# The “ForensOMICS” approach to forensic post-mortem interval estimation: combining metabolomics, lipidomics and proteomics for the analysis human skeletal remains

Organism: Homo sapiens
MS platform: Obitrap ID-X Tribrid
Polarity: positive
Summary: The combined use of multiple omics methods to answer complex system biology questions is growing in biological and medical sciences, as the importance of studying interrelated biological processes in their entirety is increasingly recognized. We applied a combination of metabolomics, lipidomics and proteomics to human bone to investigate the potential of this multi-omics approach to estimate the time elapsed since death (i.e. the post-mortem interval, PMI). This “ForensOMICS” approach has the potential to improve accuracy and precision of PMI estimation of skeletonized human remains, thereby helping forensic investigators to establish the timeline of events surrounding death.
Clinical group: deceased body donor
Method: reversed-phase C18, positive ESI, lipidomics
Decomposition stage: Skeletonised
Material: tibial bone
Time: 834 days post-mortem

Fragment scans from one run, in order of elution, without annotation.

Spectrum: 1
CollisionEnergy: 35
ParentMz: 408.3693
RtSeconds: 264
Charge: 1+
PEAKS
[89.060 100]
[80.948 100]
[195.123 89]
[196.126 70]
[70.089 40]
[155.088 40]
[379.002 39]
[91.091 38]
[71.085 38]
[182.975 35]
$$$$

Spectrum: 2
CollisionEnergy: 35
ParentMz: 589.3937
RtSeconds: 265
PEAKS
[589.391 100]
[396.344 20]
[198.180 18]
[418.213 18]
[197.093 17]
[81.893 17]
[215.099 16]
[127.118 16]
$$$$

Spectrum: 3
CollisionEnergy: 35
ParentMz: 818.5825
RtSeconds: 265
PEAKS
[133.086 100]
[734.771 92]
[445.739 79]
[89.060 76]
[228.200 68]
[134.952 64]
[105.005 56]
[136.889 56]
[116.953 48]
$$$$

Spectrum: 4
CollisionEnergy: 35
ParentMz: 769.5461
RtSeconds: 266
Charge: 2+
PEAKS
[173.458 100]
[133.086 54]
[173.468 23]
[177.112 23]
[221.139 13]
[769.539 12]
[472.324 10]
[178.683 8]
[238.257 8]
[134.758 8]
[209.510 8]
[238.234 8]
[260.584 8]
[210.002 8]
[137.590 7]
$$$$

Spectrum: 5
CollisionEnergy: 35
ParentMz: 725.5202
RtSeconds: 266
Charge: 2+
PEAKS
[173.457 100]
[133.086 89]
[173.466 51]
[177.112 45]
[1081.783 20]
[794.135 17]
[199.125 16]
[789.164 16]
[1095.914 15]
[308.596 15]
[433.311 14]
[182.832 13]
[206.032 13]
[200.280 12]
[134.165 11]
[140.818 11]
[150.018 10]
[128.735 10]
[125.799 10]
[141.503 10]
$$$$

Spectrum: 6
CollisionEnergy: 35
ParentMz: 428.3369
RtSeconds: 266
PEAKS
[89.060 100]
[421.734 92]
[185.975 86]
[292.835 81]
[106.854 78]
[78.965 78]
[91.069 78]
[90.957 69]
$$$$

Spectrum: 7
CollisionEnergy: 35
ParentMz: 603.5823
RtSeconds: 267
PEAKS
[603.584 100]
[585.485 6]
[533.505 2]
[543.462 2]
[89.060 2]
[358.920 1]
[353.176 1]
[529.368 1]
[144.116 1]
[260.883 1]
[517.724 1]
[440.973 1]
[188.952 1]
[111.850 1]
[258.116 1]
$$$$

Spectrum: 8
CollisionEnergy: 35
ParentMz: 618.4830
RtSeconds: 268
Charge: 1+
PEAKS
[618.484 100]
[600.471 14]
[352.253 2]
[228.745 2]
[225.163 2]
[91.103 2]
[117.926 2]
[165.200 2]
[187.157 2]
[239.949 2]
[402.292 2]
[164.808 2]
[207.957 2]
[83.995 2]
[568.558 2]
$$$$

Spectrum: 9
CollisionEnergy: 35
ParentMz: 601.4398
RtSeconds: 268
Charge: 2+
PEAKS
[603.492 100]
[603.582 86]
[584.478 43]
[173.461 25]
[147.356 11]
[133.086 9]
[585.484 7]
[383.331 6]
[417.259 6]
[147.377 5]
[147.346 5]
[542.461 5]
[491.719 4]
[147.365 4]
[769.950 4]
[483.835 4]
[177.112 3]
[831.818 3]
[147.385 3]
[147.336 3]
$$$$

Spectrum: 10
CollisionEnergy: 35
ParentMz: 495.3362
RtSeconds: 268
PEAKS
[495.335 100]
[86.096 27]
[313.321 20]
[89.059 19]
[285.289 15]
[296.293 11]
[316.747 10]
[477.674 8]
[420.046 8]
[234.008 7]
[150.058 7]
$$$$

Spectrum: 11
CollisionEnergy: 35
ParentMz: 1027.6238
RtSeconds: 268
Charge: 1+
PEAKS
[1027.622 100]
[956.585 11]
[910.585 6]
[696.434 6]
[650.424 5]
[843.501 5]
[797.497 3]
[596.308 3]
[439.856 3]
[674.939 3]
[487.170 3]
[421.659 3]
[170.852 2]
[242.959 2]
[134.835 2]
[236.892 2]
[212.933 2]
$$$$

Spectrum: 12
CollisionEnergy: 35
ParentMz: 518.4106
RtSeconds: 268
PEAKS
[340.300 100]
[130.065 50]
$$$$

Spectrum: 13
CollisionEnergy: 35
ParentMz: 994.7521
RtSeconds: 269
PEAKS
[977.696 100]
[794.227 63]
[409.392 55]
[852.064 54]
[454.166 53]
[334.952 52]
[453.227 50]
[499.365 47]
[142.085 44]
[236.740 44]
[132.936 35]
[107.075 29]
$$$$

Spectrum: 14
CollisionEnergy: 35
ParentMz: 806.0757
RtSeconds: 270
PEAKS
[89.059 100]
[133.086 67]
[759.574 59]
[624.457 58]
[648.453 55]
[496.877 53]
[648.887 53]
[710.348 52]
[386.103 49]
[378.212 49]
[459.193 49]
[176.863 48]
[236.201 47]
[219.997 45]
[123.831 36]
[131.038 35]
[115.844 35]
[102.906 29]
[100.117 28]
$$$$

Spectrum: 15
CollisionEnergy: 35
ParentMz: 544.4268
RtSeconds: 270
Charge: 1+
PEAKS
[366.316 100]
[130.065 39]
$$$$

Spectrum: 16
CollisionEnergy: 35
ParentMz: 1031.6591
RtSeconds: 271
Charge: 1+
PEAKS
[159.092 100]
[682.459 91]
[491.400 81]
[1003.659 74]
[582.292 73]
[596.302 73]
[136.075 62]
[463.094 58]
[311.140 53]
[123.911 44]
[153.148 42]
[135.837 36]
[110.055 30]
$$$$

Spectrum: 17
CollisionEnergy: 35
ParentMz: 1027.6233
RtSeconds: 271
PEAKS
[1027.624 100]
[942.572 9]
[956.583 8]
[910.577 6]
[745.050 4]
[829.490 4]
[529.657 4]
[475.743 4]
[324.911 4]
[338.763 4]
[420.059 3]
[287.838 3]
[205.154 3]
[189.913 3]
[128.994 2]
[109.969 2]
[104.080 2]
$$$$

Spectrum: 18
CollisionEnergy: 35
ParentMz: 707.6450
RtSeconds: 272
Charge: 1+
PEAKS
[707.645 100]
[416.307 3]
[89.060 3]
[553.740 3]
[356.182 3]
[211.900 3]
$$$$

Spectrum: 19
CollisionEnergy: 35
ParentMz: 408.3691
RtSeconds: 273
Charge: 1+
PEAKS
[195.123 100]
[352.836 50]
[364.346 38]
[80.948 38]
[235.246 38]
[266.243 38]
[287.880 36]
[89.059 35]
[350.035 32]
$$$$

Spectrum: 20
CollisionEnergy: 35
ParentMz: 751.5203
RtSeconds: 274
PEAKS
[751.517 100]
[215.784 9]
[538.159 9]
[519.523 9]
[540.576 9]
[657.953 9]
[505.464 8]
[357.177 8]
[364.840 8]
[357.152 8]
[129.168 6]
[152.125 6]
[112.042 6]
$$$$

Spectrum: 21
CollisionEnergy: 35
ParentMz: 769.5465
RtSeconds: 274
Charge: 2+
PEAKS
[173.461 100]
[133.086 61]
[177.112 30]
[769.549 16]
[221.138 14]
[1301.924 12]
[199.125 10]
[1495.753 9]
[399.897 9]
[1061.975 8]
[251.665 8]
[309.190 8]
[243.151 8]
[494.832 7]
[158.639 6]
[161.117 6]
[265.204 6]
[172.854 6]
[231.947 6]
[156.827 6]
[130.903 5]
[150.296 5]
[132.129 5]
$$$$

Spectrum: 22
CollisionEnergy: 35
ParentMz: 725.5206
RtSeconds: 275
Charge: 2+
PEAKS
[173.464 100]
[133.086 92]
[147.356 49]
[147.366 37]
[173.455 31]
[177.112 30]
[221.137 30]
[134.089 28]
[1397.607 27]
[147.347 25]
[147.336 21]
[727.026 21]
[147.376 21]
[634.131 20]
[239.205 18]
[212.557 16]
[154.009 16]
[262.779 16]
[147.326 15]
[133.090 14]
[138.651 14]
[133.389 13]
[127.981 12]
$$$$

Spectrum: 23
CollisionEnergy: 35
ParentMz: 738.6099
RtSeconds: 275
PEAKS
[86.096 100]
[231.170 98]
[463.390 65]
[693.553 59]
[435.395 56]
[580.469 43]
[594.482 30]
[665.560 16]
[421.376 15]
[579.399 14]
[253.206 14]
[297.288 13]
[468.376 13]
[213.160 13]
[189.147 11]
[141.814 10]
[132.140 10]
[92.923 7]
[89.005 6]
[100.904 6]
$$$$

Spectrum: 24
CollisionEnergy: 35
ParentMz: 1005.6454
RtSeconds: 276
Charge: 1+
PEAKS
[596.309 100]
[451.369 60]
[260.860 53]
[621.331 50]
[337.129 49]
[275.053 48]
[187.106 48]
[159.092 47]
[426.454 43]
[133.067 38]
[146.827 38]
[98.062 26]
$$$$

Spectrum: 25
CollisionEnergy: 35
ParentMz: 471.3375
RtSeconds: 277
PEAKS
[471.337 100]
[89.059 19]
[133.086 13]
[261.102 13]
[260.094 8]
[383.846 7]
[453.384 6]
[130.066 5]
$$$$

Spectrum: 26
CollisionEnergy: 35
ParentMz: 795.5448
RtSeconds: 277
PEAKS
[795.544 100]
[532.884 16]
[754.980 16]
[209.176 15]
[145.882 14]
[153.875 13]
[206.159 12]
$$$$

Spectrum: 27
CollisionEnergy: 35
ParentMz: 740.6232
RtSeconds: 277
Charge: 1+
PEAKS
[485.931 100]
[347.377 90]
[521.950 88]
[420.378 85]
[360.866 81]
[502.474 80]
[149.885 75]
[276.147 75]
[231.807 72]
[85.101 69]
[133.170 59]
[112.849 55]
[123.994 51]
[88.019 50]
[99.863 47]
[89.951 40]
[89.060 36]
$$$$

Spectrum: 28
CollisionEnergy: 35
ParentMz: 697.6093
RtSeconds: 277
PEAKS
[293.211 100]
[311.222 91]
[211.133 33]
[193.122 23]
[592.492 16]
[223.133 16]
[89.060 15]
[631.530 10]
[434.711 10]
[270.761 10]
[322.876 10]
[98.034 9]
[241.954 9]
[111.004 8]
[624.615 8]
[90.066 8]
$$$$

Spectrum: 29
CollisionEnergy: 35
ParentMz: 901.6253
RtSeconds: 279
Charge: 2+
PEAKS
[173.464 100]
[173.454 33]
[903.448 13]
[1513.450 13]
[476.061 12]
[868.466 12]
[445.370 11]
[233.634 11]
[523.295 11]
[207.671 10]
[466.542 10]
[468.277 10]
[221.322 10]
[224.585 9]
[177.505 9]
[209.335 9]
$$$$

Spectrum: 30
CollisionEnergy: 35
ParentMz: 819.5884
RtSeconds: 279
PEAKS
[559.148 100]
[340.365 88]
[812.417 88]
[611.719 85]
[370.211 84]
[281.775 81]
[206.212 78]
[280.810 77]
[256.018 76]
[165.815 68]
[102.062 56]
[89.060 54]
[108.014 49]
[90.069 43]
$$$$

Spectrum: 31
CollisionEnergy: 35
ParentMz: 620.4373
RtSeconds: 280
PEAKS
[620.440 100]
[89.059 36]
[603.407 31]
[277.216 16]
[491.285 13]
[403.743 12]
[86.071 12]
[530.646 12]
[528.633 12]
[606.664 12]
[105.069 11]
[147.080 11]
[166.953 11]
[436.005 11]
[542.001 10]
$$$$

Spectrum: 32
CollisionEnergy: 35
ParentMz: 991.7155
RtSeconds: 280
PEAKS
[558.324 100]
[991.710 33]
[540.314 26]
[973.707 22]
[922.104 21]
[298.084 20]
[920.210 19]
[187.145 19]
[824.500 19]
[275.320 19]
[280.924 18]
[210.040 17]
[364.405 17]
[218.229 15]
[177.188 15]
[115.121 12]
$$$$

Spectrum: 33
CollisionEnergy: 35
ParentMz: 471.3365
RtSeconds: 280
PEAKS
[471.337 100]
[89.060 27]
[261.102 18]
[453.387 17]
[187.086 14]
[133.086 12]
[80.054 9]
$$$$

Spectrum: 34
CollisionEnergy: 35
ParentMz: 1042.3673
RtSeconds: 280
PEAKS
[601.239 100]
[1040.804 89]
[681.260 85]
[339.876 80]
[212.862 75]
[165.124 72]
[167.190 70]
[126.161 65]
$$$$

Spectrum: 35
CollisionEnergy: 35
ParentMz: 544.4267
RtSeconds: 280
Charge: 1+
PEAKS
[367.319 100]
[130.065 40]
[152.118 33]
[170.865 32]
[141.111 31]
$$$$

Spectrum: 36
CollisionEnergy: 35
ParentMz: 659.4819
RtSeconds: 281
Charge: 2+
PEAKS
[184.073 100]
[173.462 34]
[661.527 21]
[147.359 15]
[133.086 11]
[147.350 6]
[1257.409 6]
[147.369 6]
[1234.985 5]
[1169.927 5]
[279.580 5]
[629.103 5]
[1164.982 5]
[671.851 5]
[375.367 5]
[256.235 5]
[541.360 5]
[619.642 5]
[147.377 5]
[341.944 4]
[256.898 4]
[609.878 4]
[147.339 4]
[179.565 4]
[214.082 4]
[161.193 4]
[160.670 4]
[156.819 4]
$$$$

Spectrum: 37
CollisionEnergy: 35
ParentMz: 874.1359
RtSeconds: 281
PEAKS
[700.488 100]
[819.726 99]
[460.225 95]
[277.109 92]
[361.887 87]
[354.687 87]
[312.844 83]
[199.956 82]
[152.065 76]
[139.113 75]
[187.883 71]
[91.961 50]
[97.918 47]
$$$$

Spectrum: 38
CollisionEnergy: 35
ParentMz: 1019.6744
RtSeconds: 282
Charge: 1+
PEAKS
[582.292 100]
[564.284 40]
[120.081 26]
[318.146 19]
[684.338 17]
[207.112 16]
[469.064 14]
[189.102 13]
[653.287 13]
[488.725 13]
[354.177 12]
[356.793 12]
[389.216 12]
[192.901 11]
[242.829 11]
[264.164 11]
[182.081 9]
$$$$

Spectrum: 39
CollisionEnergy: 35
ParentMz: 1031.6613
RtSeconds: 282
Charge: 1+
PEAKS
[1003.663 100]
[682.456 93]
[159.091 83]
[519.396 70]
[491.400 63]
[1031.660 54]
[509.409 49]
[120.081 40]
[300.905 39]
[158.118 39]
[143.856 31]
[112.124 28]
$$$$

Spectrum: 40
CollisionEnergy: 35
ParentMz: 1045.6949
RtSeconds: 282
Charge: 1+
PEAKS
[582.291 100]
[597.312 76]
[583.293 59]
[596.309 47]
[207.112 40]
[836.742 33]
[1013.297 31]
[506.411 30]
[517.232 29]
[187.036 29]
[418.957 29]
[317.837 27]
[285.289 25]
[195.192 25]
[164.090 24]
[127.938 20]
[120.081 19]
[105.982 17]
$$$$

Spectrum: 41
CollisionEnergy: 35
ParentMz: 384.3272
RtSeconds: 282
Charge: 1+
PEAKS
[384.327 100]
[117.091 15]
[175.133 11]
[211.830 6]
[86.060 5]
[100.076 5]
[103.039 5]
[140.826 5]
[170.978 5]
$$$$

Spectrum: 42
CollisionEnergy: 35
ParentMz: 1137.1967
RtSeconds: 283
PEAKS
[307.781 100]
[1078.974 88]
[502.659 85]
[144.103 68]
[135.908 67]
[167.087 66]
[107.045 63]
[113.008 61]
[113.012 60]
[119.928 59]
[118.974 54]
[108.001 54]
$$$$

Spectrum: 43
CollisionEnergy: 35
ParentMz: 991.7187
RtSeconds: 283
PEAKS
[558.325 100]
[991.715 72]
[540.313 32]
[210.937 29]
[381.083 28]
[406.395 28]
[255.800 28]
[221.766 25]
[286.860 25]
[139.132 23]
[133.826 20]
[119.074 19]
[118.874 17]
[104.114 16]
$$$$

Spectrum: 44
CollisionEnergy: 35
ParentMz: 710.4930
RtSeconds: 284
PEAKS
[89.060 100]
[87.044 66]
[133.086 56]
[425.357 49]
[564.282 47]
[81.054 42]
[114.922 40]
[176.185 39]
$$$$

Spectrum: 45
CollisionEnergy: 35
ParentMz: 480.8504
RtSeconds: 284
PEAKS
[89.060 100]
[350.893 80]
[90.977 80]
[158.997 70]
[310.379 67]
[356.823 65]
[130.059 65]
[351.760 64]
[121.056 60]
$$$$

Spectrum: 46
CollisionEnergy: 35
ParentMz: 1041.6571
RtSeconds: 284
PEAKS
[1041.654 100]
[894.590 9]
[751.494 3]
[648.472 3]
[795.523 3]
[848.586 3]
[352.163 2]
[694.476 2]
[1023.641 2]
[604.275 2]
[745.353 2]
[749.520 2]
[997.633 2]
[398.169 2]
[547.405 1]
[598.286 1]
[634.454 1]
[733.525 1]
[850.566 1]
[656.504 1]
[857.507 1]
[610.811 1]
[238.117 1]
[200.097 1]
[196.785 1]
[149.123 1]
[113.945 1]
[143.871 1]
$$$$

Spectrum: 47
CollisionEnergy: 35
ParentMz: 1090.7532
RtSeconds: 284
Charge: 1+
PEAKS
[582.292 100]
[596.309 26]
[564.281 23]
[120.081 18]
[318.145 16]
[207.113 9]
[389.218 9]
[336.153 8]
[417.214 7]
[300.135 7]
[578.300 6]
[231.113 5]
[504.190 5]
[1076.434 4]
[174.128 4]
[1073.573 4]
[217.097 4]
[219.150 4]
[235.185 4]
[159.092 3]
[172.188 3]
$$$$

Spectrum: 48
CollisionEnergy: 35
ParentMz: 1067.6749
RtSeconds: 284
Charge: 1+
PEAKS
[1067.675 100]
[920.606 12]
[674.486 5]
[874.603 3]
[821.539 2]
[573.424 2]
[1023.654 2]
[604.275 2]
[775.532 2]
[876.577 2]
[759.540 2]
[1049.668 2]
[745.354 2]
[777.516 1]
[982.597 1]
[352.163 1]
[559.407 1]
[481.206 1]
[457.206 1]
[660.478 1]
[803.530 1]
[378.140 1]
[899.615 1]
[424.837 1]
[151.960 1]
[142.037 1]
$$$$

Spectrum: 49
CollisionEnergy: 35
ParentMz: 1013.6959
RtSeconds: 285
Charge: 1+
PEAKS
[1013.697 100]
[969.673 4]
[436.810 2]
[244.762 2]
[166.077 2]
[175.795 2]
[173.048 1]
[173.188 1]
[161.103 1]
[133.920 1]
$$$$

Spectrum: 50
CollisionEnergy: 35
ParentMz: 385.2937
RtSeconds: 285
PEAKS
[385.293 100]
[324.327 26]
[287.924 12]
[233.213 12]
[124.053 11]
$$$$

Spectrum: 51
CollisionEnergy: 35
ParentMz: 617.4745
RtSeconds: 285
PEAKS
[617.474 100]
[335.219 12]
[195.099 7]
[337.235 5]
[133.086 4]
[384.335 4]
[577.149 4]
[550.673 4]
[140.054 4]
[497.126 4]
[89.060 4]
[253.978 4]
[428.703 3]
[234.938 3]
[171.956 3]
[247.274 3]
[548.246 3]
[146.153 3]
[228.967 3]
[76.972 3]
$$$$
